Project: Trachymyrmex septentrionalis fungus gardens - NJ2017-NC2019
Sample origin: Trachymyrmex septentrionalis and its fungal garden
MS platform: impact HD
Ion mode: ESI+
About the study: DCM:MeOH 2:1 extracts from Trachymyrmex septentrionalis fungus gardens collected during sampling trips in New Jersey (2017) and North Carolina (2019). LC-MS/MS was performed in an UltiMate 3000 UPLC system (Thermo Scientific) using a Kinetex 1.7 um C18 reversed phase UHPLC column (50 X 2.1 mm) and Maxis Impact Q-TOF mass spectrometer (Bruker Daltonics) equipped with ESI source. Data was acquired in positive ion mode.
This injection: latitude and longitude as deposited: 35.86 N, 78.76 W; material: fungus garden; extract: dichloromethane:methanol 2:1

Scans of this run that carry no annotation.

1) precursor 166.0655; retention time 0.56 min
>30%: 103.0260	120.0553
10-30%: 91.0245	93.0406	121.0589
<10%: 104.0288	79.0225	77.0078	118.0395	105.0163

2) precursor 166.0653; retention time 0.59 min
>30%: 120.0548	103.0255
10-30%: 93.0400
<10%: 121.0601	104.0293	105.0369	91.0228	79.0233	77.0076	102.0192	107.0212

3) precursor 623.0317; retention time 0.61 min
>30%: 623.0314	540.0042	477.9851
10-30%: 558.0142	393.9638	475.9912	455.9836	415.9669	413.9712
<10%: 541.0068	331.9442	351.9510	289.9307	457.9788	269.9234	353.9482	395.9585	125.9656

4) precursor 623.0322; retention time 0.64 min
>30%: 623.0314	540.0044	477.9851	558.0155
10-30%: 393.9633	475.9897	455.9829	413.9706	415.9666	331.9448	541.0073
<10%: 351.9513	457.9790	289.9308	353.9471	269.9238	329.9507	290.9149

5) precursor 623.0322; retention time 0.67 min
>30%: 623.0316	540.0042	477.9857	558.0151
10-30%: 393.9637	475.9896	455.9838	413.9714	331.9444	415.9668	541.0062
<10%: 351.9510	457.9779	289.9320	269.9239	373.9541	395.9609	353.9468

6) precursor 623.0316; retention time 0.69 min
>30%: 623.0314	540.0035	477.9847	558.0144
10-30%: 475.9884	393.9634	455.9839	415.9659	331.9434	413.9719
<10%: 541.0070	351.9523	289.9316	457.9791	353.9475	395.9590	269.9226	291.9280

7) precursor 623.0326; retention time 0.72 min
>30%: 623.0316	540.0044	477.9857
10-30%: 558.0151	393.9630	455.9828	475.9895	415.9662	413.9723	331.9442
<10%: 541.0063	351.9508	289.9312	457.9781	353.9468	373.9570	269.9244	290.9161

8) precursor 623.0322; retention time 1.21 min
>30%: 623.0312	540.0043	477.9852	558.0150
10-30%: 393.9641	475.9901	455.9834	413.9713	415.9672	541.0060	331.9452
<10%: 351.9523	289.9316	457.9810	353.9478	287.9358	333.9409	478.9848

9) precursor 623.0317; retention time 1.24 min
>30%: 623.0309	540.0037	477.9848
10-30%: 558.0145	393.9636	455.9827	475.9890	413.9714	415.9653	331.9442
<10%: 541.0068	289.9314	351.9517	457.9794	290.9148	329.9480	333.9395	353.9477

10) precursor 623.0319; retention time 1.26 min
>30%: 623.0313	540.0037	477.9858
10-30%: 558.0151	475.9901	393.9639	455.9832	413.9701	415.9666	331.9446
<10%: 541.0081	351.9512	289.9313	457.9798	353.9471	269.9245	291.9266	290.9157

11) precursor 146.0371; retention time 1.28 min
>30%: 146.0370
10-30%: 91.0246
<10%: 104.0226	118.0375	117.0309	128.0237	105.0163	77.0060	65.0073	129.0223	90.0171	92.0257

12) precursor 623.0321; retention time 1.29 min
>30%: 623.0318	540.0036	477.9847	558.0145
10-30%: 393.9640	475.9894	455.9833	413.9718	415.9670	331.9440
<10%: 541.0065	351.9517	457.9791	289.9323	373.9576	353.9471	269.9241	333.9404

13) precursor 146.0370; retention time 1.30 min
>30%: 146.0369
10-30%: 91.0242
<10%: 117.0307	118.0384	128.0238	104.0217	105.0160	92.0261	95.0205	77.0065	129.0273	94.0342

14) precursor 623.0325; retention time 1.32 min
>30%: 623.0318	540.0048	477.9861	558.0160
10-30%: 393.9644	475.9907	455.9827	413.9708	415.9668	331.9451	541.0079
<10%: 351.9518	457.9794	289.9310	395.9594	478.9890	269.9230	291.9262

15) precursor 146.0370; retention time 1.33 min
>30%: 146.0368
10-30%: 91.0249
<10%: 128.0253	118.0390	117.0315	104.0210	77.0064	92.0279	119.0416	144.0201	96.9784

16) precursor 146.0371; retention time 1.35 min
>30%: 146.0373
10-30%: 91.0250
<10%: 117.0315	118.0382	128.0242	104.0208	77.0052	119.0411	105.0170	95.0206	90.0161	116.0236

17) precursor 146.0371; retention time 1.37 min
>30%: 146.0368
10-30%: 91.0245	117.0311	104.0219
<10%: 118.0391	128.0245	77.0077	95.0177	94.0368	121.9968	105.0151	92.0211

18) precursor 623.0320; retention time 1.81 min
>30%: 623.0319	540.0042	477.9858
10-30%: 558.0154	393.9633	475.9901	455.9832	413.9713	415.9668	541.0056	331.9442
<10%: 351.9511	457.9797	289.9322	353.9477	269.9242	478.9850	311.9374

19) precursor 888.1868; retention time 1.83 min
>30%: 644.0118
10-30%: 267.1444	645.0181	265.0522
<10%: 268.1423	265.1278	267.1057

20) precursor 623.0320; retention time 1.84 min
>30%: 623.0311	540.0037	477.9859	558.0156
10-30%: 475.9892	393.9637	455.9835	415.9666	413.9709	331.9435	541.0054
<10%: 351.9523	289.9317	457.9791	291.9267	373.9568	353.9484	395.9606

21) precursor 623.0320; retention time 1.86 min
>30%: 540.0043	623.0320	477.9864	558.0163
10-30%: 475.9902	393.9642	455.9828	413.9711	415.9674	331.9440	541.0082
<10%: 351.9517	289.9312	457.9814	353.9480	269.9246	291.9266	287.9362

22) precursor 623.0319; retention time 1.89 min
>30%: 623.0317	540.0038	477.9856	558.0154
10-30%: 475.9899	393.9633	455.9820	413.9711	415.9659	331.9442	541.0066	351.9507
<10%: 457.9780	289.9317	290.9148	478.9818	287.9354	353.9473

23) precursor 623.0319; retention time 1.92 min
>30%: 623.0321	540.0041	477.9855
10-30%: 558.0146	475.9905	455.9818	393.9644	415.9662	413.9700	541.0062	331.9446
<10%: 351.9512	457.9784	289.9324	287.9354	353.9467	395.9599	269.9235

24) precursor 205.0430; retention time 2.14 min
>30%: 147.0322
10-30%: 205.0419	148.0170
<10%: 148.0360	130.0030	129.0204	131.0346	132.0176	120.0167	92.0192	93.0389	174.9526

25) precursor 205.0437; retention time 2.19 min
>30%: 147.0327
10-30%: 205.0423	120.0188
<10%: 148.0161	131.0350	130.0040	132.0200	129.0211	148.0357

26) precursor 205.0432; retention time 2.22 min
>30%: 147.0322
10-30%: 205.0428	129.0211	148.0177
<10%: 120.0178	148.0380	132.0184	92.0219	104.0219	130.0045	161.0520

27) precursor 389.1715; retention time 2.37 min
>30%: 389.1704
10-30%: 387.1487	148.9999
<10%: 151.0138	201.0738

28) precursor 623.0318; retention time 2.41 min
>30%: 623.0320	540.0040	477.9852	558.0165
10-30%: 475.9894	393.9640	455.9828	413.9713	415.9668	331.9447
<10%: 541.0067	351.9507	289.9315	457.9795	269.9241	373.9567	395.9608	478.9830

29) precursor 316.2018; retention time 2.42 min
>30%: 102.0633	123.0915
10-30%: 316.1996	81.0386	115.0134
<10%: 128.0840	84.0504	95.0576	184.1469	85.0533	103.0680

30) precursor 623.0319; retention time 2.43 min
>30%: 623.0318	540.0045	477.9856	558.0149
10-30%: 393.9641	475.9905	455.9823	415.9669	413.9712	331.9445	541.0063	351.9507
<10%: 289.9312	457.9804	287.9354	291.9257	353.9478	125.9669

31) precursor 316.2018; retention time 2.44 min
>30%: 102.0631	123.0909	316.2008
10-30%: 84.0497	115.0119	81.0389	128.0821
<10%: 95.0565	79.0216	103.0676	173.1086	187.0538	107.0585	124.0951	223.0754

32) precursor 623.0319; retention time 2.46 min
>30%: 623.0324	540.0040	477.9859
10-30%: 558.0153	393.9635	475.9904	455.9830	413.9714	415.9671
<10%: 331.9445	541.0052	351.9521	289.9324	457.9776	353.9469	290.9162	395.9599	559.0204

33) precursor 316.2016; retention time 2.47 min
>30%: 102.0631	123.0915
10-30%: 316.2024	84.0497
<10%: 115.0099	81.0384	128.0863	100.9941	202.9980

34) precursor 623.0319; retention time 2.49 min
>30%: 623.0319	540.0039	477.9864
10-30%: 558.0158	475.9888	393.9641	455.9829	331.9445	413.9709	415.9673	541.0062
<10%: 351.9515	289.9317	457.9792	290.9164	269.9233	353.9458	395.9607

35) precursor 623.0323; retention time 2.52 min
>30%: 623.0321	540.0043	477.9856	558.0155
10-30%: 475.9898	393.9644	455.9828	413.9712	331.9442	415.9658
<10%: 541.0070	351.9508	289.9323	457.9811	353.9468	373.9568	287.9360	269.9234

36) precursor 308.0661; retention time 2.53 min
>30%: 188.0156	164.0134	272.0421	244.0442
10-30%: 162.0322	226.0332	214.0304	216.0530	290.0553	160.0178	206.0270	216.0143	262.0576	153.0198	136.0143	170.0381	189.0178
<10%: 245.0475

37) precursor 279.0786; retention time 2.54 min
>30%: 124.0615	108.0170	155.9895	204.0253	186.0143
10-30%: 92.0192	213.0971	279.0783
<10%: 122.0452	125.0448	205.0284	107.0289	123.0524	125.0629	206.0228	214.1037	109.0175	110.0341

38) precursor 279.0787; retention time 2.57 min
>30%: 124.0615	108.0170	204.0263	155.9897
10-30%: 186.0141	92.0198	213.0965	279.0782
<10%: 122.0456	125.0643	95.0311	205.0287	109.0205	123.0528	110.0328	93.0248	125.0467

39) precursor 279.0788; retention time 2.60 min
>30%: 124.0616	108.0170	204.0262	155.9896	92.0199
10-30%: 186.0142	213.0966	279.0780	122.0457
<10%: 125.0640	95.0313	123.0533	109.0204	110.0330	205.0290	156.9922

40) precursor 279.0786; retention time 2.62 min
>30%: 124.0614	108.0170	204.0259	155.9893
10-30%: 92.0198	186.0140	213.0964	279.0785
<10%: 122.0455	125.0639	95.0311	93.0257	125.0456	109.0208	205.0273	123.0532

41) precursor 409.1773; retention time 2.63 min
>30%: 409.1783	229.1053	203.0347
<10%: 204.0413	224.0813	163.0898	177.0442	132.0561	133.0767	407.0844	120.0572	243.0708

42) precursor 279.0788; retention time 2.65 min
>30%: 124.0616	108.0171	204.0264	155.9890
10-30%: 92.0200	186.0143	279.0782	213.0974	122.0458
<10%: 120.0547	107.0327	95.0316	110.0318	125.0643	123.0528	125.0460	109.0215	214.1006

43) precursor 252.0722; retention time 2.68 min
>30%: 120.0554	146.0373
10-30%: 118.0393
<10%: 103.0277	121.0572	188.0501	128.0234	91.0255	93.0410	131.0616	206.0669	133.0771	123.0930	84.0488

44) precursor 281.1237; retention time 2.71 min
>30%: 281.1239	124.0611	204.0266	108.0169
10-30%: 155.9888	92.0204	213.0936	149.0751	86.0657
<10%: 203.0508	95.0318	121.0384	159.0942	107.0564	177.0720	186.0114	119.0577	65.0057

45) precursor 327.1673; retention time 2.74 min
>30%: 327.1690
10-30%: 325.1515
<10%: 116.0804	105.0454	325.1925	309.1277	135.0563	309.1547	267.1042	167.0463	97.0376	153.0685	107.0567	164.0157	129.0430	119.0586	137.0719	225.0487

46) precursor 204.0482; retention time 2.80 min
>30%: 162.0341	144.0201
10-30%: 116.0233
<10%: 163.0376	89.0096	145.0231

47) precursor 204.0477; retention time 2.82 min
>30%: 162.0336	144.0218
10-30%: 116.0236
<10%: 109.0376	204.0477	145.0264	137.0370	91.0251	105.0383	149.0735	89.0089

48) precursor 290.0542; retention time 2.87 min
>30%: 254.0309	153.0199	198.0367
10-30%: 170.0394	226.0341	272.0422	199.0438	255.0336
<10%: 188.0156	124.0139	136.0152	152.0116	202.0314	109.0249	227.0398	216.0487	142.0417	171.0441

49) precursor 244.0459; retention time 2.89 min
>30%: 244.0451	170.0392
10-30%: 216.0490	171.0472	124.0141	199.0431	198.0368	115.0266	142.0409	144.0584	202.0284	201.0211
<10%: 154.0427	109.0250	226.0330	149.0721	176.0136	143.0509

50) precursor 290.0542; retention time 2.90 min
>30%: 254.0307	153.0195	198.0368	170.0396
10-30%: 226.0341	199.0446	272.0419	255.0330	188.0154
<10%: 202.0320	124.0141	152.0109	227.0396	243.0385	216.0483	136.0146	182.0407	230.0291

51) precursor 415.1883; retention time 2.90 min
>30%: 415.1868
10-30%: 203.0361	355.1649
<10%: 413.2444	413.2037	235.1549	173.1093	175.0904	412.2026	175.0540	109.0733	107.0596	145.0760	152.0467	219.0759	121.0751	185.0214	219.0028

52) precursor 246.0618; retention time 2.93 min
>30%: 124.0136	152.0119	109.0254
10-30%: 96.0158	244.0443	201.0599	153.0158	108.0182	246.0642
<10%: 154.0531	216.0492	120.0557	105.0412	170.0364	125.0161	172.0910	171.0465	176.0159

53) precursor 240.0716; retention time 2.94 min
>30%: 180.0452
10-30%: 153.0179	136.0494	92.0198	162.0335
<10%: 93.0401	119.0592	181.0510	91.0224	183.9828	120.0198	108.0164	229.0009	162.0092	111.0163	136.0100	140.0096	147.0565

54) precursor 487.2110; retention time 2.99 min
>30%: 487.2114
10-30%: 335.0860
<10%: 355.1644	336.0900	484.3036	485.1958	309.1015	275.0602	293.1602	356.1674	295.1760	203.0361	485.3009	341.1270

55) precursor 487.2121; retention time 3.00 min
>30%: 487.2117
10-30%: 335.0861
<10%: 355.1643	336.0895	484.3016	275.0621	485.3054	356.1696	203.0347	309.1004

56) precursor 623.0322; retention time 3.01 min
>30%: 623.0320	540.0045	477.9850
10-30%: 558.0143	475.9897	393.9639	455.9834	415.9662	413.9710
<10%: 331.9451	541.0049	351.9508	457.9778	289.9314	329.9467

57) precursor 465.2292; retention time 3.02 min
>30%: 153.1050	135.0935
10-30%: 115.0124	154.1091	180.0451
<10%: 93.0412	107.0577	81.0390	133.0240	173.1120	96.9994	84.9987	208.0786	303.0374	463.1867	136.0942	161.1129	97.0348

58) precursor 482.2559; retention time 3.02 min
>30%: 153.1049	335.0866	135.0926
10-30%: 290.0550	201.1099	479.1791
<10%: 465.2393	71.0174	154.1068	208.0781	265.1253	143.0606	355.1646	133.0247	145.0300	81.0382	147.0929	181.0318

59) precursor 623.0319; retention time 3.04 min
>30%: 623.0318	540.0038	477.9843
10-30%: 558.0148	393.9648	475.9891	455.9827	413.9715	541.0067
<10%: 331.9440	415.9676	290.0536	351.9510	457.9796	289.9312	353.9469	373.9543

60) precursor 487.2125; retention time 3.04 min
>30%: 487.2110
10-30%: 290.0538	335.0886
<10%: 485.2717	119.0587	484.2972	485.1993	157.0792	171.0973	227.0410	145.0792	121.0748	149.0742	203.1261	201.1097	175.0906	176.0530	263.1168

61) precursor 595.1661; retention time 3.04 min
>30%: 287.0430
10-30%: 355.1643	290.0548	288.0484
<10%: 291.0531	356.1664	267.1414	129.0303	353.1448	309.1537	325.1944

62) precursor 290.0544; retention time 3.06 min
>30%: 226.0341	153.0201	216.0486	254.0310	290.0547
10-30%: 244.0459	227.0395	228.0486	272.0428	152.0119	164.0122	124.0135	136.0160	198.0361	137.0225	121.0025
<10%: 245.0526	199.0450

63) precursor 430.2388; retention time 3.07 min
>30%: 216.1067	159.0439
10-30%: 123.0917	217.1105
<10%: 115.0124	430.2376	99.0155	242.1246	102.0641	176.0706

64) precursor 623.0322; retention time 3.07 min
>30%: 623.0326	540.0044	477.9852
10-30%: 558.0151	393.9644	475.9896	455.9839	413.9711	415.9659
<10%: 541.0074	331.9445	355.1656	351.9533	289.9323	457.9808	353.9467

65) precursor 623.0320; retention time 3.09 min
>30%: 623.0319	540.0046	477.9857
10-30%: 558.0156	455.9835	475.9897	393.9637	413.9716
<10%: 415.9673	331.9446	541.0063	351.9515	289.9316	457.9781	333.1219	329.9486	353.9482	269.9248

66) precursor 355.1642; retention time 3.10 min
>30%: 355.1635
10-30%: 353.1845	353.1452
<10%: 119.0598	181.0806	222.0981	159.0954	133.0783	179.0858	149.0741	187.0918	95.0581	189.0709	123.0568	143.0601	165.0752	207.0862	240.0807

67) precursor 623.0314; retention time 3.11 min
>30%: 623.0317	540.0043	477.9856
10-30%: 558.0153	393.9640	455.9829	475.9893	413.9714	415.9664	541.0087
<10%: 331.9439	351.9512	289.9310	457.9789	373.9554	269.9247	333.1207	287.9359

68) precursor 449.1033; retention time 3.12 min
>30%: 303.0387	287.0427
10-30%: 304.0412
<10%: 288.0454	137.0352	84.9994	447.1882	305.0479	123.0934

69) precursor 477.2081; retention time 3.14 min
>30%: 137.0357	151.0529	175.0548	189.0715
10-30%: 195.0838	287.1174	367.1459	163.0533	255.0872	177.0708	331.1435	227.0907	285.0997	311.1172	138.0393	161.0386	217.0698	309.1019

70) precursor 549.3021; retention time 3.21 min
>30%: 549.3028	547.3232	547.2784	245.1027	267.1473	249.1344
10-30%: 171.0965	217.1048	159.0959	531.2913	485.2862	203.1275	173.1126	546.3156	449.2616	157.0798	513.2827	231.1244

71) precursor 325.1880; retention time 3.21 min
>30%: 325.1894
10-30%: 323.1719	323.1351	131.0597
<10%: 93.0405	270.1948	95.0564	121.0778	105.0398	128.0365	149.0725	81.0391	107.0557	137.0378	133.0759	127.0490	177.1060	79.0233

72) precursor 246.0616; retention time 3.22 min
>30%: 153.0194	109.0255	182.0396	172.0550	200.0526
10-30%: 136.0167	152.0121	183.0448	246.0598	108.0182	218.0633	124.0140	184.0546	201.0622	80.0170	154.0441
<10%: 121.0021	228.0460

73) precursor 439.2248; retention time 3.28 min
>30%: 439.2255
10-30%: 261.1690
<10%: 369.1812	277.1663	203.0370	259.1541	222.0971	437.2100	437.2441	201.0219	262.1744	370.1887	278.1685	180.0467	169.0268	166.0293	107.0573	135.0578

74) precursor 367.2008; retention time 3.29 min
>30%: 287.0421	365.1864	367.2002	365.1422
10-30%: 279.0643	251.1090	288.0472	145.0777	159.0936	173.1111	165.0682
<10%: 277.0479	133.0761	333.1142	121.0416	169.0813	107.0585	293.0890
